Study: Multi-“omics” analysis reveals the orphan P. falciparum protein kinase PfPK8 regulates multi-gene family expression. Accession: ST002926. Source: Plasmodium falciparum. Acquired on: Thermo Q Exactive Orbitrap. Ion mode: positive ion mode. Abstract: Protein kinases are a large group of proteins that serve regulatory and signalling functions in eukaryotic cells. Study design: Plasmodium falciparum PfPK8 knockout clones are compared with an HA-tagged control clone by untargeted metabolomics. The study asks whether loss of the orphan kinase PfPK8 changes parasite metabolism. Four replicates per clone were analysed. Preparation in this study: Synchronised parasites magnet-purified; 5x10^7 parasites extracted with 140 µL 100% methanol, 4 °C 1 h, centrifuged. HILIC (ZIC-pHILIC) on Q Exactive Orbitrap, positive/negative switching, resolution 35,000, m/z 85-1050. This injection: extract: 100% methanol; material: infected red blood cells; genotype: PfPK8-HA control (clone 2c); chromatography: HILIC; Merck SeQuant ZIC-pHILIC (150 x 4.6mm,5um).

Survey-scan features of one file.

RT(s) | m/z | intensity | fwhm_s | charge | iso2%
1731 | 454.413 | 3.2e5 | 8 | - | -
1731 | 123.055 | 3.1e5 | 37 | - | -
1731 | 332.258 | 3.1e5 | 6 | - | -
1731 | 249.136 | 2.3e5 | 6 | - | -
1731 | 234.077 | 2.1e5 | 7 | - | -
1731 | 172.133 | 2.1e5 | 9 | - | -
1731 | 276.181 | 1.2e5 | 9 | - | -
1731 | 326.281 | 1.1e5 | 5 | - | -
1734 | 616.177 | 1.6e5 | 7 | - | -
1734 | 539.417 | 1.6e5 | 11 | - | -
1734 | 314.251 | 1.4e5 | 22 | - | -
1734 | 280.162 | 1.1e5 | 7 | - | -
1734 | 132.965 | 2.6e5 | 24 | - | -
1734 | 245.201 | 1.9e5 | 17 | - | -
1734 | 152.071 | 1.8e5 | 13 | - | -
1734 | 419.315 | 1.8e5 | 22 | - | -
1734 | 413.288 | 1.5e5 | 22 | - | -
1734 | 270.212 | 1.2e5 | 6 | - | -
1734 | 354.301 | 1.1e5 | 7 | - | -
1738 | 133.072 | 3.5e5 | 28 | - | -
1738 | 229.144 | 2.3e5 | 22 | - | -
1739 | 218.154 | 4.0e5 | 16 | - | -
1739 | 150.091 | 2.2e5 | 16 | - | -
1739 | 166.050 | 2.0e5 | 50 | - | -
1739 | 146.081 | 1.8e5 | 48 | - | -
1739 | 136.076 | 1.8e5 | 18 | - | -
1741 | 470.342 | 1.4e5 | 44 | - | -
1743 | 165.066 | 4.9e5 | 19 | - | -
1743 | 232.128 | 1.5e5 | 19 | - | -
1744 | 213.127 | 1.5e5 | 15 | - | -
1744 | 175.123 | 1.1e5 | 14 | - | -
1746 | 231.124 | 1.1e6 | 23 | - | -
1747 | 122.060 | 4.9e5 | 18 | 1 | -
1753 | 121.072 | 1.7e5 | 38 | - | -
1754 | 216.133 | 1.6e5 | 16 | - | -
1755 | 258.134 | 1.3e5 | 36 | - | -
1755 | 341.245 | 1.1e5 | 44 | - | -
1756 | 235.119 | 2.3e5 | 23 | - | -
1768 | 130.966 | 5.9e5 | 8 | - | -
1771 | 225.196 | 2.1e5 | 29 | - | -
